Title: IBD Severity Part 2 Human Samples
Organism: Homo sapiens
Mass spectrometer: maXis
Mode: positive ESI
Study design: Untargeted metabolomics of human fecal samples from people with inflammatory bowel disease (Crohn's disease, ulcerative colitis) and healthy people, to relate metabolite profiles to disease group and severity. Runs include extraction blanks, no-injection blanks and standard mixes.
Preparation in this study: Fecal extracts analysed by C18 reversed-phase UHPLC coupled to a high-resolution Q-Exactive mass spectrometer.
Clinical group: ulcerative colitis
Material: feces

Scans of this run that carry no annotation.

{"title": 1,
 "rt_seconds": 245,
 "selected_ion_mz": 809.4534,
 "mz": [809.4427, 133.0855, 806.9621, 807.4407, 806.4337, 177.1103, 89.0584, 798.4528, 798.9543, 393.2081, 437.2334, 569.3093, 303.1673, 807.3488, 316.1564, 331.1772, 773.3873, 464.2586],
 "relInt": [100.0, 16.2, 14.7, 11.0, 9.3, 7.1, 5.6, 5.4, 5.3, 4.4, 3.9, 3.7, 3.5, 3.5, 3.3, 3.0, 3.0, 3.0]}

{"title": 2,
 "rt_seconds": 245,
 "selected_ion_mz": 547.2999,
 "mz": [547.2926, 545.2853, 545.6234, 133.0858, 481.2545, 177.1119, 525.2845, 89.0598, 349.1845, 305.1579, 437.2358, 393.2119, 195.1236, 87.0435, 530.6004, 180.1011, 168.1017, 293.1889],
 "relInt": [100.0, 30.3, 24.0, 23.4, 10.2, 10.0, 9.7, 9.2, 8.7, 8.3, 7.4, 7.2, 5.6, 4.9, 4.7, 4.6, 4.1, 4.1]}

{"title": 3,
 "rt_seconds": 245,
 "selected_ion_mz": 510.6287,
 "mz": [133.0849, 89.0591, 177.1104, 481.2674, 437.2347, 87.0425, 415.2498, 134.0883, 239.1505, 287.1513, 349.1818, 155.0699, 113.0591, 126.0894, 265.1634, 283.1781, 131.0685, 137.0571],
 "relInt": [100.0, 79.6, 36.5, 26.9, 21.9, 21.0, 14.1, 13.8, 13.3, 12.0, 11.5, 11.4, 11.1, 11.1, 10.1, 9.9, 9.8, 9.8]}

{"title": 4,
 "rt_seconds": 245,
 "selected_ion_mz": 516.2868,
 "mz": [89.0587, 133.0851, 481.2634, 437.2367, 393.2162, 177.1133, 305.1572, 261.1306, 87.0443, 144.0781, 99.0428, 217.1054, 503.2446, 180.1022, 126.0884, 283.1803, 111.0434, 513.2745],
 "relInt": [100.0, 88.1, 81.9, 59.7, 56.4, 39.0, 33.3, 28.8, 27.0, 26.3, 24.6, 20.9, 20.3, 19.1, 18.7, 16.3, 16.1, 15.4]}

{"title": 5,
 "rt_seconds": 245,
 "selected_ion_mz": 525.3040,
 "mz": [133.0855, 89.0595, 177.1120, 481.2647, 437.2358, 87.0437, 393.2097, 126.0906, 349.1808, 166.0874, 111.0450, 482.2610, 313.1487, 113.0579, 175.0971, 180.0999, 129.0547, 155.0969],
 "relInt": [100.0, 92.0, 60.6, 53.4, 33.0, 28.0, 23.1, 19.5, 19.3, 16.0, 15.6, 13.3, 12.2, 12.1, 11.3, 11.2, 11.0, 10.8]}

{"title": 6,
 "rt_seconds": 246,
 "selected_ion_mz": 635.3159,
 "mz": [510.2237, 635.3076, 511.2255, 229.1544, 343.1279, 512.2281, 355.1597, 226.1201],
 "relInt": [100.0, 49.9, 36.4, 21.4, 19.1, 7.7, 5.6, 4.3]}

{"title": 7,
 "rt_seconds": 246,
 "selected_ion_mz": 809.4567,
 "mz": [806.4344, 133.0849, 806.9380, 89.0586, 798.9504, 177.1108, 807.4393, 349.1835, 221.1374, 576.3028, 459.2805, 558.2949, 689.3821, 459.2222, 393.2052, 477.2447, 807.0097, 593.3356],
 "relInt": [100.0, 79.0, 60.2, 40.7, 32.1, 30.5, 30.2, 20.3, 16.5, 15.9, 12.4, 12.2, 12.1, 10.8, 10.7, 9.4, 9.0, 9.0]}

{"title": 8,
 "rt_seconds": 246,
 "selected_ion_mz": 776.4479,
 "mz": [133.0851, 177.1126, 89.0586, 437.2389, 481.2592, 525.2861, 774.4165, 305.1594, 613.3366, 393.2135, 419.2264, 774.3821, 349.1769, 635.3293, 482.2664, 87.0451, 375.2014, 221.1394],
 "relInt": [100.0, 44.8, 37.4, 32.6, 22.1, 19.9, 16.9, 15.4, 15.0, 14.7, 13.2, 13.1, 12.2, 11.4, 11.1, 11.0, 10.8, 10.7]}

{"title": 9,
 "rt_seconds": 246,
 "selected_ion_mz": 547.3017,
 "mz": [545.2852, 545.6205, 89.0586, 133.0853, 437.2310, 481.2609, 525.2871, 393.2088, 349.1838, 177.1087, 526.3043, 99.0427, 166.0856, 229.0661, 83.0836, 545.2280, 530.9450],
 "relInt": [100.0, 71.4, 23.6, 21.0, 17.3, 12.7, 11.7, 10.3, 6.8, 6.6, 6.4, 5.5, 5.2, 5.1, 4.9, 4.3, 4.1]}

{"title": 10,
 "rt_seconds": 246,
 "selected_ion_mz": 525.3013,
 "mz": [133.0853, 89.0586, 177.1118, 131.0688, 144.0781, 437.2366, 87.0435, 481.2592, 393.2088, 134.0875, 175.0966, 221.1360, 90.0616, 482.2711, 111.0439, 166.0866, 349.1852, 261.1306],
 "relInt": [100.0, 86.2, 83.7, 26.5, 23.7, 23.2, 22.9, 20.3, 19.4, 18.4, 16.8, 15.6, 15.4, 15.2, 14.5, 14.5, 13.3, 12.7]}

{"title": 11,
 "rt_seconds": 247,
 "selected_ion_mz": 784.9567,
 "mz": [133.0857, 177.1123, 89.0584, 419.2225, 291.1712, 175.0962, 221.1371, 371.2344, 569.3115, 375.2005, 331.1764, 131.0695, 219.1185, 87.0423, 195.1204, 415.2535, 459.2742, 303.1672],
 "relInt": [100.0, 52.6, 48.0, 22.2, 19.9, 18.0, 17.5, 17.4, 17.1, 16.7, 13.8, 11.4, 11.3, 10.9, 10.9, 10.3, 10.2, 10.1]}

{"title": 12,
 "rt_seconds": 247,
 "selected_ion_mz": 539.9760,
 "mz": [133.0856, 89.0587, 481.2597, 437.2354, 525.2875, 177.1105, 393.2054, 131.0684, 87.0440, 221.1355, 113.0590, 438.2405, 175.0946, 243.1249, 349.1832, 199.0947, 111.0431, 95.0487],
 "relInt": [100.0, 61.7, 49.6, 44.3, 34.1, 32.2, 23.6, 22.6, 15.8, 15.5, 14.5, 13.1, 12.6, 11.8, 11.2, 10.8, 10.5, 10.1]}

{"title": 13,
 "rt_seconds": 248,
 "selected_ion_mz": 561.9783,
 "mz": [559.9630, 560.2950, 133.0867, 89.0589, 481.2691, 525.2934, 437.2361, 177.1116, 349.1826, 305.1610, 287.1473, 126.0911, 559.3179, 425.2654, 545.2939, 482.2656, 217.1062, 526.2889],
 "relInt": [100.0, 82.7, 39.1, 21.6, 21.1, 17.9, 17.0, 13.1, 12.8, 12.2, 11.0, 9.8, 9.4, 8.2, 8.1, 7.6, 7.1, 7.1]}

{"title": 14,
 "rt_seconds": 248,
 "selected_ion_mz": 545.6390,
 "mz": [133.0851, 89.0590, 437.2353, 481.2583, 177.1110, 525.2875, 305.1574, 261.1270, 349.1808, 393.2057, 482.2635, 526.2854, 299.1212, 87.0444, 130.0861, 173.0792, 188.1018, 180.1000],
 "relInt": [100.0, 76.8, 60.6, 40.2, 38.1, 33.5, 30.7, 23.9, 22.5, 22.0, 20.7, 15.8, 14.6, 14.5, 14.3, 13.6, 12.4, 11.3]}

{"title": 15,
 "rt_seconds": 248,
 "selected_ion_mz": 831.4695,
 "mz": [133.0844, 89.0587, 828.4437, 828.9543, 177.1124, 829.4681, 595.3466, 820.9728, 829.9518, 596.3436, 821.4683, 820.4656, 481.2606, 180.1004, 821.9609, 593.3198, 393.2079, 199.0924],
 "relInt": [100.0, 86.2, 85.8, 82.9, 55.2, 48.1, 41.2, 32.2, 32.0, 30.3, 29.1, 26.4, 22.6, 20.1, 19.9, 19.7, 19.0, 18.0]}

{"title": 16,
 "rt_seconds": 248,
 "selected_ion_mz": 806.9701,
 "mz": [177.1109, 133.0861, 595.3599, 459.2803, 89.0588, 593.3364, 221.1361, 798.9517, 265.1587, 375.1980, 283.1792, 287.1487, 798.4595, 805.3884, 594.3325, 371.2245, 175.0928, 558.2884],
 "relInt": [100.0, 90.2, 41.7, 38.4, 35.2, 29.9, 24.2, 23.7, 23.2, 22.1, 20.2, 19.8, 18.8, 18.6, 18.5, 17.8, 17.7, 17.7]}

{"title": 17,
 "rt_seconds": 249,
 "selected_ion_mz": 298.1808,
 "mz": [126.0904, 83.0852, 166.0865, 285.1584, 152.0683, 286.1637, 272.1501, 271.1463, 124.0760, 180.1009, 225.1371, 212.1293, 108.0800, 213.1367, 178.0844, 211.1228, 164.0694, 179.0896],
 "relInt": [100.0, 76.4, 71.0, 58.3, 27.8, 21.5, 20.2, 19.9, 19.5, 19.3, 16.0, 15.0, 13.2, 11.0, 10.5, 8.7, 8.6, 7.0]}

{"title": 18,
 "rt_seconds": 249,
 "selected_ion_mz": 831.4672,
 "mz": [831.4575, 828.9553, 177.1107, 133.0858, 595.3502, 829.4777, 596.3470, 828.4439, 283.1755, 89.0565, 820.4621, 437.2357, 633.2982, 382.2199, 820.9714, 371.2315, 375.2014, 221.1409],
 "relInt": [100.0, 13.7, 12.2, 11.8, 10.3, 9.5, 7.0, 6.6, 4.4, 4.3, 4.1, 3.7, 3.6, 3.5, 3.4, 3.3, 3.1, 2.9]}

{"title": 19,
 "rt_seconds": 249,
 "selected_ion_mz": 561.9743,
 "mz": [561.9669, 559.9619, 560.2951, 133.0852, 89.0591, 481.2623, 525.2874, 437.2360, 177.1108, 420.0876, 438.2359, 305.1542, 349.1827, 199.0927, 482.2606, 287.1446, 438.1997, 210.1117],
 "relInt": [100.0, 39.7, 25.3, 16.1, 15.0, 10.6, 9.5, 8.1, 6.0, 5.3, 4.9, 4.3, 3.5, 3.4, 3.4, 2.9, 2.9, 2.8]}

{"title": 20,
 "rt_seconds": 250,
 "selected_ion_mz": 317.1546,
 "mz": [126.0900, 83.0850, 224.0596, 254.0688, 242.0696, 218.0491, 124.0741, 206.0489, 263.1117, 272.0787, 234.1027, 236.0541, 134.0956, 176.1068, 250.0766, 283.1530, 225.0606, 164.0674],
 "relInt": [100.0, 74.2, 48.6, 35.7, 22.9, 19.6, 18.0, 17.9, 13.3, 12.7, 12.1, 11.6, 11.5, 9.8, 8.4, 8.1, 8.0, 7.6]}

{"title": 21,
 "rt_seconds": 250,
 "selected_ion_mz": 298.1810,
 "mz": [126.0923, 285.1594, 83.0852, 166.0859, 180.1030, 178.0836, 124.0756, 127.0937, 286.1572, 212.1291, 272.1472, 213.1360, 134.0598, 226.1463, 152.0648, 211.1235, 160.0767, 262.1121],
 "relInt": [100.0, 72.6, 61.5, 57.3, 42.0, 24.0, 23.9, 22.0, 17.8, 16.0, 15.2, 14.4, 13.9, 12.1, 11.9, 11.6, 9.2, 9.0]}

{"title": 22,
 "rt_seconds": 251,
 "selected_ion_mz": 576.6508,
 "mz": [576.6451, 574.6373, 574.9727, 133.0852, 89.0589, 525.2925, 481.2642, 437.2361, 569.3102, 393.2106, 305.1564, 330.1757, 431.1262, 177.1114, 349.1848, 432.1285, 180.1019, 120.0799],
 "relInt": [100.0, 38.1, 15.2, 14.1, 12.0, 7.8, 7.6, 7.3, 6.3, 6.0, 5.8, 4.9, 4.6, 4.4, 4.4, 4.3, 4.1, 4.0]}

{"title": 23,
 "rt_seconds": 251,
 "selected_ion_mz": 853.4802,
 "mz": [853.4709, 133.0848, 850.9803, 177.1091, 850.4677, 842.4832, 221.1405, 851.4581, 596.3464, 178.1130, 851.2476, 284.1731, 809.9025, 293.1855, 580.8455, 397.2464, 563.2531, 419.2275],
 "relInt": [100.0, 19.6, 16.3, 13.9, 11.0, 10.8, 7.8, 7.2, 5.2, 4.8, 4.6, 4.5, 4.3, 3.7, 3.4, 3.2, 3.2, 3.1]}

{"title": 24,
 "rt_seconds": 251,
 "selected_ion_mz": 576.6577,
 "mz": [574.6377, 89.0586, 574.9722, 133.0845, 431.1289, 525.2864, 120.0816, 177.1131, 437.2331, 349.1919, 87.0439, 348.1859, 166.0870, 433.2819, 330.1784, 261.1331, 569.3109, 305.1546],
 "relInt": [100.0, 88.8, 79.4, 68.9, 62.6, 38.6, 32.8, 29.4, 29.1, 27.2, 25.1, 25.0, 24.3, 23.8, 23.4, 23.0, 22.4, 19.8]}

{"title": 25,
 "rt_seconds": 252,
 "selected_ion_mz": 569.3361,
 "mz": [89.0587, 133.0847, 525.2852, 87.0437, 177.1120, 566.3334, 481.2640, 180.1030, 567.3423, 567.3945, 567.2936, 243.1261, 144.0763, 239.1468, 155.0681, 567.2311, 265.1617, 153.0503],
 "relInt": [100.0, 80.3, 26.9, 22.9, 21.6, 19.8, 19.2, 16.1, 15.3, 14.5, 12.9, 11.7, 11.3, 11.0, 10.9, 10.6, 10.5, 10.2]}

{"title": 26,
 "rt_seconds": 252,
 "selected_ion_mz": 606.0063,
 "mz": [603.9898, 303.1714, 591.3109, 604.3296, 315.1350, 525.2932, 301.1542, 133.0855, 177.1107, 316.1358, 603.2858, 466.2299, 166.0882, 180.0984, 126.0928, 482.2343, 302.1649, 481.2610],
 "relInt": [100.0, 87.2, 87.2, 79.7, 69.9, 48.7, 42.8, 37.9, 32.8, 28.6, 26.6, 26.0, 25.7, 24.6, 23.8, 23.7, 22.7, 21.7]}

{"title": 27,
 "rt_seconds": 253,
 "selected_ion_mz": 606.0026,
 "mz": [605.9937, 315.1332, 604.3207, 603.9922, 303.1693, 133.0865, 480.2138, 89.0593, 316.1361, 466.2347, 301.1537, 591.3150, 525.2874, 180.1002, 569.3158, 603.2678, 437.2424, 482.2304],
 "relInt": [100.0, 45.2, 32.5, 27.1, 22.3, 15.1, 13.8, 13.6, 10.2, 8.0, 8.0, 7.7, 7.7, 7.4, 7.2, 6.8, 6.6, 6.5]}

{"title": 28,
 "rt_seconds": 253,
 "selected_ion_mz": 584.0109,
 "mz": [133.0858, 89.0582, 87.0436, 525.2858, 177.1123, 131.0687, 481.2614, 166.0864, 569.3064, 113.0592, 221.1368, 157.0826, 180.1035, 581.2716, 327.2023, 415.2462, 581.3582, 225.1230],
 "relInt": [100.0, 93.6, 33.1, 32.1, 27.8, 27.0, 21.5, 18.2, 17.3, 15.0, 14.1, 13.5, 13.0, 11.3, 10.9, 10.6, 10.1, 9.7]}

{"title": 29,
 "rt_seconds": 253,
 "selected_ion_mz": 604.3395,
 "mz": [315.1324, 303.1685, 133.0849, 316.1324, 481.2585, 177.1114, 180.1028, 301.1537, 437.2351, 465.2160, 525.2930, 257.1649, 144.0757, 482.2265, 89.0596, 229.1595, 569.3141, 313.1155],
 "relInt": [100.0, 24.7, 21.6, 18.5, 16.5, 14.5, 13.7, 12.9, 12.9, 12.9, 11.8, 10.8, 8.9, 8.9, 8.5, 7.8, 7.8, 7.7]}

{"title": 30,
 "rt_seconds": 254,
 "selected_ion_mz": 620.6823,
 "mz": [593.3337, 468.2489, 591.3173, 466.2331, 540.0069, 592.3214, 467.2398],
 "relInt": [100.0, 44.4, 21.9, 11.9, 7.6, 7.5, 4.7]}

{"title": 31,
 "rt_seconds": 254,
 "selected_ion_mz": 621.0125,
 "mz": [593.3332, 468.2498, 591.3164, 621.0049, 540.0051, 466.2340, 594.3375, 592.3196, 467.2378, 618.6655, 469.2518],
 "relInt": [100.0, 46.5, 15.0, 10.2, 9.5, 8.8, 8.7, 6.4, 5.0, 4.7, 4.4]}

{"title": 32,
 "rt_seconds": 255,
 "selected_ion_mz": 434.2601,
 "mz": [124.0383, 166.0831, 105.0679, 180.1004, 79.0537, 132.0078, 107.0833, 126.0905, 226.0837, 123.1202, 125.0436, 123.0440, 398.2397, 97.0987, 234.0585, 244.1370, 131.0844, 215.1091],
 "relInt": [100.0, 17.5, 14.1, 10.9, 10.3, 9.6, 9.2, 8.4, 7.4, 7.3, 7.2, 6.4, 6.1, 5.9, 5.9, 5.9, 5.8, 5.8]}

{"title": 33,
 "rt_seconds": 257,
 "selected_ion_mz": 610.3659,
 "mz": [610.3635, 317.1497, 180.1031, 301.1529, 303.1736, 168.1022, 482.1449, 467.2314, 287.1379, 466.2343, 468.2424, 484.2450, 345.1492, 482.2308, 410.2115, 360.1431, 525.2847, 70.0650],
 "relInt": [100.0, 49.7, 30.3, 28.3, 28.1, 14.1, 13.5, 10.9, 10.8, 10.4, 9.7, 9.7, 9.6, 8.8, 7.5, 7.1, 7.1, 6.9]}

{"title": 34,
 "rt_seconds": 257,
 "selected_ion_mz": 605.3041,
 "mz": [315.1327, 317.1480, 301.1528, 482.1451, 316.1393, 482.2314, 180.1039, 126.0888, 589.2460, 318.1533, 480.2209, 229.1581, 319.1652, 481.2213, 303.1656, 544.2242, 582.2645, 484.2413],
 "relInt": [100.0, 40.5, 24.0, 19.8, 18.3, 16.3, 9.9, 9.5, 9.3, 8.9, 8.7, 8.1, 8.1, 7.5, 6.4, 6.3, 6.1, 5.8]}

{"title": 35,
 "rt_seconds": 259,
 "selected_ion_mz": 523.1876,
 "mz": [166.0849, 523.1844, 167.0935, 168.0965, 122.0947, 275.1771, 150.0900, 180.1014, 124.0746, 210.9977, 293.1909, 233.0201, 83.0835, 177.0530, 84.0807, 274.1687, 120.0829, 156.0754],
 "relInt": [100.0, 25.6, 19.9, 19.6, 13.8, 12.7, 11.1, 10.4, 9.9, 9.9, 9.2, 8.4, 6.2, 5.8, 5.5, 5.5, 5.4, 5.3]}

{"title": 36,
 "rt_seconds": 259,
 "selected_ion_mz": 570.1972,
 "mz": [401.1175, 445.1063, 402.1176, 126.0900, 403.1197, 345.1542, 446.1118, 271.1104, 213.1564, 567.3866, 211.0745, 326.2451, 315.1705, 235.1241, 454.0629, 527.3410, 393.2133, 567.3524],
 "relInt": [100.0, 30.3, 17.9, 9.9, 8.1, 7.6, 7.5, 6.5, 6.3, 6.3, 6.1, 6.1, 5.7, 5.2, 4.9, 4.7, 4.7, 4.7]}

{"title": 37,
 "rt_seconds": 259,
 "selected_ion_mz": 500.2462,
 "mz": [345.1455, 363.1550, 346.1497, 303.1342, 364.1595, 138.0914, 124.0741, 331.1284, 194.0806, 348.1338, 126.0877, 180.1025, 288.1093],
 "relInt": [100.0, 61.0, 22.7, 19.3, 14.4, 11.5, 10.0, 9.4, 7.0, 5.9, 4.7, 4.7, 4.5]}

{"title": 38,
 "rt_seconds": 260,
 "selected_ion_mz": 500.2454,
 "mz": [345.1442, 363.1547, 346.1465, 138.0908, 303.1354, 182.0809, 180.1026, 364.1575, 348.1344, 124.0752, 275.1036, 375.1575, 257.1262, 304.1312, 84.0798, 331.1304, 126.0920, 285.1259],
 "relInt": [100.0, 49.7, 26.6, 13.8, 10.0, 9.3, 8.1, 7.4, 7.2, 6.5, 5.9, 5.7, 5.4, 4.8, 4.6, 4.4, 4.3, 4.3]}

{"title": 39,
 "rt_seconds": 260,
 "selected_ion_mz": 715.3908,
 "mz": [715.3829, 590.2960, 713.3536, 180.1026, 120.0796, 345.1367, 681.3024, 681.3414, 589.2751, 253.1311, 266.0792, 304.1753, 460.2540, 698.4191, 211.9550, 159.1198, 591.3073, 177.0551],
 "relInt": [100.0, 19.8, 9.6, 8.0, 7.5, 6.1, 5.3, 4.9, 4.8, 4.7, 4.4, 4.4, 4.4, 4.4, 4.3, 4.2, 4.1, 3.9]}

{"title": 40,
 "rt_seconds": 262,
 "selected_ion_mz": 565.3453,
 "mz": [315.1699, 422.2476, 423.2478, 441.2592, 424.2614, 547.3299, 255.1487, 180.1028, 316.1737, 412.2533, 287.1737, 548.3354, 394.2120, 563.3542, 440.2520, 401.1196, 149.0584, 301.1965],
 "relInt": [100.0, 88.1, 65.0, 38.0, 33.1, 21.8, 20.1, 19.7, 19.5, 18.9, 15.0, 13.4, 13.2, 13.1, 11.0, 9.5, 8.8, 7.9]}

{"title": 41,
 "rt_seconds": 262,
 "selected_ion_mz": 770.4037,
 "mz": [180.1008, 466.2147, 305.1864, 467.2214, 86.0951, 770.3998, 120.0811, 126.0925, 622.0236, 181.1047, 155.0684, 116.0710, 305.1242, 645.3035, 230.1559, 755.3628, 308.1495, 768.3865],
 "relInt": [100.0, 52.3, 23.8, 15.6, 13.1, 13.0, 9.5, 8.2, 7.8, 7.7, 7.0, 6.7, 6.6, 6.5, 6.4, 6.4, 6.3, 6.1]}

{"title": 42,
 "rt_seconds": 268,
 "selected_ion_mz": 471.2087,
 "mz": [300.1473, 328.1512, 207.0905, 446.2065, 141.0509, 346.1537, 301.1534, 271.1369, 374.1601, 456.1996, 417.1877, 329.1500, 428.1959, 229.0734, 347.1583, 317.1430, 447.2113, 454.2356],
 "relInt": [100.0, 59.1, 39.7, 34.1, 23.4, 17.2, 17.1, 15.5, 14.1, 13.0, 12.8, 11.8, 9.5, 8.7, 8.4, 7.8, 7.6, 7.3]}

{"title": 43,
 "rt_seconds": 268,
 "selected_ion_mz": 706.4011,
 "mz": [706.3915, 180.1013, 383.1580, 289.1258, 414.2123, 404.2133, 580.2877, 164.0688, 181.1050, 350.1571, 129.1007, 431.1931, 177.0541, 456.2446, 704.4022, 292.1700, 497.7655, 579.2820],
 "relInt": [100.0, 15.6, 9.3, 8.9, 8.8, 8.3, 7.4, 7.3, 7.3, 5.9, 5.9, 5.9, 5.4, 5.4, 5.3, 5.2, 5.0, 4.9]}

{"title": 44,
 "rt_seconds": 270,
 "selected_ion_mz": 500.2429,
 "mz": [345.1443, 363.1526, 346.1445, 166.0853, 315.1194, 180.1008, 303.1347, 364.1577, 84.0789, 317.1476, 347.1624, 440.1998, 467.2018, 375.1410, 83.0855, 284.1268],
 "relInt": [100.0, 21.5, 16.2, 12.6, 10.2, 9.5, 8.6, 7.8, 7.7, 6.3, 5.7, 5.2, 4.6, 4.4, 4.3, 4.1]}

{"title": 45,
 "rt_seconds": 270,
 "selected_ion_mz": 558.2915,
 "mz": [162.1125, 499.2135, 415.0960, 431.1253, 130.0850, 163.1127, 480.1585, 224.0399, 180.1023, 181.1023, 209.0966, 385.0856, 438.1331, 365.1732, 283.2050, 387.0906, 126.0904, 171.1501],
 "relInt": [100.0, 14.5, 12.9, 10.4, 9.1, 8.3, 7.2, 7.0, 6.9, 6.8, 6.5, 6.5, 6.3, 6.2, 6.1, 6.0, 5.9, 5.8]}

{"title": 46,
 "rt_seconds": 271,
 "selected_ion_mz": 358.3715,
 "mz": [202.2179, 200.1985, 184.2055, 182.0798, 281.9629, 202.0554, 110.0593, 287.1150, 254.0532],
 "relInt": [100.0, 63.1, 61.8, 51.3, 41.9, 41.2, 37.5, 36.2, 35.6]}

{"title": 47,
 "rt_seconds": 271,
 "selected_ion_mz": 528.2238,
 "mz": [166.0857, 343.1109, 403.1320, 468.1944, 238.0519, 385.1197, 469.2008, 180.1024, 325.0995, 167.0897, 344.1128, 404.1372, 401.1139, 450.1831, 510.2008, 148.0771, 126.0905, 345.1128],
 "relInt": [100.0, 88.2, 57.9, 46.5, 22.4, 19.9, 19.3, 16.9, 14.5, 14.0, 13.9, 12.5, 10.9, 10.5, 9.6, 8.8, 8.5, 7.8]}

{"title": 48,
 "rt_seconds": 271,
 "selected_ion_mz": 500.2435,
 "mz": [345.1443, 346.1451, 363.1539, 162.1113, 124.0742, 467.2078, 303.1349, 166.0873, 180.1023, 331.1668, 293.2162, 348.1335],
 "relInt": [100.0, 16.7, 16.2, 7.6, 7.0, 5.7, 5.1, 4.7, 4.4, 4.4, 4.4, 4.1]}

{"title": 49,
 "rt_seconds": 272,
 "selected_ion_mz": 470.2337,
 "mz": [301.1565, 302.1593, 452.2458, 126.1292, 426.3171, 281.1872, 121.0992, 425.3019, 181.1055, 180.1005, 229.1371, 290.1718, 468.2899, 311.1406, 126.0910, 152.1083, 198.1488, 130.0835],
 "relInt": [100.0, 24.6, 11.7, 9.0, 7.6, 7.0, 7.0, 6.1, 6.0, 5.9, 5.7, 5.7, 5.4, 5.1, 4.9, 4.8, 4.8, 4.7]}

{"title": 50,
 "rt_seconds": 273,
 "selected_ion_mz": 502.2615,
 "mz": [345.1441, 346.1499, 331.1584, 162.1117, 467.2022, 327.1364, 293.2114, 180.1000, 145.1002, 347.1533, 256.1186, 84.0806, 271.1075],
 "relInt": [100.0, 24.5, 14.3, 13.2, 8.9, 8.2, 6.5, 6.3, 6.1, 5.8, 5.2, 4.8, 4.7]}

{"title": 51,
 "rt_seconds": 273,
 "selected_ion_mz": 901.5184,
 "mz": [883.5002, 884.4999, 593.3353, 881.4809, 591.3223, 885.5175, 589.3075, 594.3372, 303.1707, 607.3096, 468.2637, 899.4910, 882.4955, 136.0727, 758.4172, 897.4561, 840.3203, 177.0544],
 "relInt": [100.0, 47.5, 22.6, 20.9, 17.5, 16.6, 14.1, 13.1, 10.9, 10.1, 9.9, 9.5, 7.9, 7.7, 6.9, 6.5, 6.0, 6.0]}

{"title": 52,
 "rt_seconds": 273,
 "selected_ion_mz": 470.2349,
 "mz": [301.1544, 452.2542, 126.0907, 302.1577, 425.2990, 108.0775, 84.0802, 180.0997, 171.1223, 154.1222, 303.1628, 166.0862, 241.1337, 148.0699, 128.0682, 327.1558, 257.1400, 423.2837],
 "relInt": [100.0, 17.9, 17.3, 15.5, 15.4, 13.5, 13.5, 9.7, 9.1, 9.0, 8.6, 8.1, 7.9, 7.8, 7.5, 7.1, 7.0, 6.7]}

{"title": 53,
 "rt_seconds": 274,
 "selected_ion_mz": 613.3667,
 "mz": [180.1013, 181.1049, 305.1856, 303.1694],
 "relInt": [100.0, 15.3, 11.2, 9.2]}

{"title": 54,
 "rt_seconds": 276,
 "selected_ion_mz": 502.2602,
 "mz": [345.1448, 467.2043, 346.1440, 126.0905, 180.1004, 119.0842, 83.0842, 187.1477, 327.1351, 175.1472, 466.1961, 159.1149, 468.2062, 131.0844, 301.1560, 145.1024, 166.0863, 217.1589],
 "relInt": [100.0, 45.2, 24.3, 22.7, 20.9, 11.4, 10.7, 9.5, 9.0, 8.3, 8.3, 7.5, 7.3, 7.0, 6.6, 6.2, 6.0, 6.0]}

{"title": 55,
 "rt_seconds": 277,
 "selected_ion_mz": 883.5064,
 "mz": [591.3184, 589.3035, 592.3252, 590.3053, 593.3271, 881.4816, 880.4664, 879.4775, 463.2030, 588.2750, 466.2369, 755.3041],
 "relInt": [100.0, 41.0, 30.6, 17.7, 11.2, 9.7, 7.1, 6.2, 5.5, 4.4, 4.2, 4.1]}

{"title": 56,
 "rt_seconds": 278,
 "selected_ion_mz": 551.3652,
 "mz": [426.2749, 301.1907, 551.3596, 300.1827, 427.2790, 299.1757, 302.1945, 549.3434, 425.2657, 428.2824, 126.0896],
 "relInt": [100.0, 57.5, 49.6, 37.3, 26.9, 14.4, 12.0, 6.2, 5.7, 4.8, 4.6]}

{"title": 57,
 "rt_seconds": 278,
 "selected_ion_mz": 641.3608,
 "mz": [291.1695, 210.1124, 303.1686, 293.1844, 150.0911, 166.0850, 292.1692, 273.1574, 275.1778, 301.1521, 126.0901, 482.2302, 274.1662, 289.1516, 231.1509, 516.2268, 335.2031, 432.2097],
 "relInt": [100.0, 25.1, 25.0, 24.9, 17.8, 17.5, 15.5, 14.5, 14.5, 13.4, 12.8, 10.8, 10.6, 10.5, 9.8, 9.2, 8.7, 8.6]}

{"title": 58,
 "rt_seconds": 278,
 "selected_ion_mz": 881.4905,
 "mz": [591.3166, 592.3218, 589.3021, 590.3072, 466.2369, 593.3249, 587.2863, 391.1125],
 "relInt": [100.0, 30.4, 25.9, 11.8, 6.8, 6.7, 4.2, 4.1]}

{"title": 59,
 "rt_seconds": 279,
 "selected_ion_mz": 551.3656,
 "mz": [426.2753, 301.1909, 551.3602, 427.2794, 300.1829, 302.1942, 299.1738, 180.1006, 425.2653, 428.2810],
 "relInt": [100.0, 49.1, 38.5, 25.1, 23.7, 8.8, 8.0, 4.3, 4.2, 4.2]}

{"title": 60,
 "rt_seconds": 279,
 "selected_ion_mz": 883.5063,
 "mz": [591.3169, 592.3201, 883.4981, 589.3015, 593.3244, 881.4849, 590.3040],
 "relInt": [100.0, 40.6, 20.8, 13.9, 11.3, 8.8, 6.2]}

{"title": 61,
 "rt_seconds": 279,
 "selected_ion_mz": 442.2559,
 "mz": [168.1018, 126.0910, 293.1851, 166.0871, 83.0839, 169.1050, 275.1736, 301.1580, 127.0933, 108.0810, 329.1472, 208.1286, 150.0901, 294.1897, 378.2257, 376.1797, 179.1885],
 "relInt": [100.0, 71.8, 42.8, 30.1, 18.1, 14.0, 13.9, 13.6, 10.9, 10.2, 8.4, 8.3, 8.1, 8.1, 7.5, 6.2, 6.1]}

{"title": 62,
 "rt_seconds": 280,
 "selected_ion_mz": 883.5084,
 "mz": [591.3181, 592.3214, 883.4979, 593.3289, 466.2371, 881.4780, 589.2979],
 "relInt": [100.0, 31.0, 27.2, 7.4, 7.3, 7.2, 6.7]}

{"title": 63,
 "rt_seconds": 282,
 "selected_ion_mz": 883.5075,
 "mz": [591.3158, 883.4957, 592.3220, 593.3314, 760.4282, 881.4779, 468.2510, 466.2318, 589.2998, 758.4146, 759.4181, 594.3373, 634.3340, 343.1611, 761.4362, 469.2477],
 "relInt": [100.0, 57.2, 36.2, 20.5, 18.3, 14.3, 13.7, 8.5, 8.4, 7.1, 6.4, 5.0, 4.3, 4.3, 4.2, 4.2]}

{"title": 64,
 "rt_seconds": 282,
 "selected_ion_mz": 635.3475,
 "mz": [331.1654, 332.1673, 202.0830, 327.1674, 180.0999, 148.0728, 347.1569, 126.0901, 206.0774, 415.1482, 359.1199, 327.1229, 464.2112, 168.0632, 289.1480, 287.1344, 307.1602, 299.1380],
 "relInt": [100.0, 35.5, 24.6, 22.6, 19.5, 13.3, 13.3, 12.7, 10.2, 9.7, 8.5, 7.9, 7.7, 7.2, 6.9, 6.7, 6.6, 6.6]}

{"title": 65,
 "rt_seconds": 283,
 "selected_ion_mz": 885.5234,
 "mz": [885.5135, 883.4971, 760.4265, 468.2487, 593.3306, 591.3213, 761.4323, 343.1643, 881.4747, 592.3293, 469.2561, 594.3311, 759.4219, 882.4830, 581.3286, 758.4207, 180.1028, 633.3276],
 "relInt": [100.0, 30.7, 20.8, 15.1, 13.2, 11.2, 8.1, 8.0, 5.1, 4.6, 3.7, 3.7, 3.2, 2.9, 2.7, 2.4, 2.3, 2.2]}

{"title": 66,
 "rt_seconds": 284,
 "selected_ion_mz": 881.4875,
 "mz": [593.3335, 760.4265, 468.2452, 591.3149, 881.4771, 343.1686, 594.3378, 761.4307, 758.4260, 180.1012, 469.2532, 879.4759, 581.3266, 592.3018, 633.3349, 582.3329, 877.3794, 759.4244],
 "relInt": [100.0, 80.6, 44.4, 38.5, 31.4, 23.0, 22.8, 19.2, 18.5, 16.0, 14.8, 12.6, 12.6, 12.5, 10.5, 9.6, 8.2, 7.7]}

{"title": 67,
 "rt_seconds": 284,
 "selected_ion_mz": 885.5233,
 "mz": [885.5127, 593.3350, 883.4974, 760.4285, 468.2479, 761.4293, 594.3323, 591.3165, 882.4818, 343.1664, 469.2576, 581.3347, 759.4156, 180.1027, 595.3365, 456.2481, 758.4178, 592.3195],
 "relInt": [100.0, 19.0, 18.6, 15.2, 12.0, 5.7, 5.4, 4.1, 4.0, 3.2, 3.1, 3.0, 2.6, 2.3, 1.8, 1.7, 1.6, 1.5]}

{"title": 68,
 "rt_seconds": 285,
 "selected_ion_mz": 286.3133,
 "mz": [286.3100, 158.1884, 174.1847, 156.1731, 91.0527, 198.0859, 128.0046, 109.0652, 156.0982],
 "relInt": [100.0, 31.6, 18.1, 17.7, 6.4, 6.2, 6.1, 5.8, 5.4]}

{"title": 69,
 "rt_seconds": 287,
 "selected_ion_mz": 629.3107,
 "mz": [315.1674, 313.1534, 341.1433, 168.1034, 126.0914, 316.1729, 327.1323, 275.1783, 333.1909, 86.0914, 293.1870, 150.0909, 154.0860, 283.1131, 180.0951, 124.0751, 315.1228, 127.0913],
 "relInt": [100.0, 29.6, 11.0, 10.9, 9.7, 9.3, 8.1, 7.6, 7.4, 6.3, 6.3, 6.3, 6.2, 6.1, 6.0, 5.7, 5.7, 5.6]}

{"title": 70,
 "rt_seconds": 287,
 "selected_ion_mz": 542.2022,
 "mz": [399.1017, 357.0916, 482.1759, 400.1027, 483.1755, 417.1122, 401.1016, 162.1101, 524.1835, 150.0920, 83.0855, 420.2304, 358.0916, 355.1035, 176.0703, 371.1104, 356.0826, 419.1138],
 "relInt": [100.0, 55.5, 41.9, 30.2, 15.3, 15.0, 8.5, 7.8, 6.8, 6.5, 6.0, 5.8, 5.5, 5.1, 4.9, 4.8, 4.6, 4.5]}

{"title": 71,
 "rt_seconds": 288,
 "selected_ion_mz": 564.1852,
 "mz": [162.1119, 562.3423, 561.3311, 163.1151, 341.1474, 272.1472, 326.1592, 279.1173, 384.1437, 168.1068, 547.3251, 245.1550, 303.1667, 341.1929, 428.1512, 543.3090, 126.0895, 206.0778],
 "relInt": [100.0, 36.0, 35.8, 33.4, 26.3, 25.4, 18.1, 17.0, 16.6, 16.4, 16.0, 15.7, 15.7, 15.5, 15.1, 15.1, 14.6, 14.0]}

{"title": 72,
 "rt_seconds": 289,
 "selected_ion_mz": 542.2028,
 "mz": [399.1009, 162.1117, 482.1740, 400.1049, 357.0908, 417.1132, 483.1783, 358.0974, 420.2274, 524.1876, 163.1163, 150.0895, 224.0366, 180.1032, 401.1010, 148.0776, 481.1904, 236.0379],
 "relInt": [100.0, 90.6, 45.8, 43.4, 37.1, 20.1, 15.8, 14.5, 14.1, 13.9, 10.8, 9.3, 7.7, 6.8, 6.8, 6.6, 6.5, 6.4]}

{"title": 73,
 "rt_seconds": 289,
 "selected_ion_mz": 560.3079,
 "mz": [162.1113, 557.3015, 163.1124, 199.1555, 501.2278, 166.0877, 421.1556, 255.0820, 289.1225, 328.8141, 401.1365, 337.1683, 440.1506, 130.0865, 327.1389, 344.1595, 324.2278, 407.3410],
 "relInt": [100.0, 10.2, 9.4, 8.4, 7.9, 7.4, 7.3, 7.1, 6.9, 6.7, 6.7, 6.4, 6.4, 6.3, 6.3, 6.3, 6.1, 5.9]}

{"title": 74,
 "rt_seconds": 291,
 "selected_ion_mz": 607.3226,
 "mz": [301.1539, 180.1011, 302.1561, 275.1762, 166.0851, 168.1032, 293.1849, 150.0876, 294.1927],
 "relInt": [100.0, 17.2, 10.7, 10.2, 9.0, 8.8, 8.3, 7.8, 4.8]}
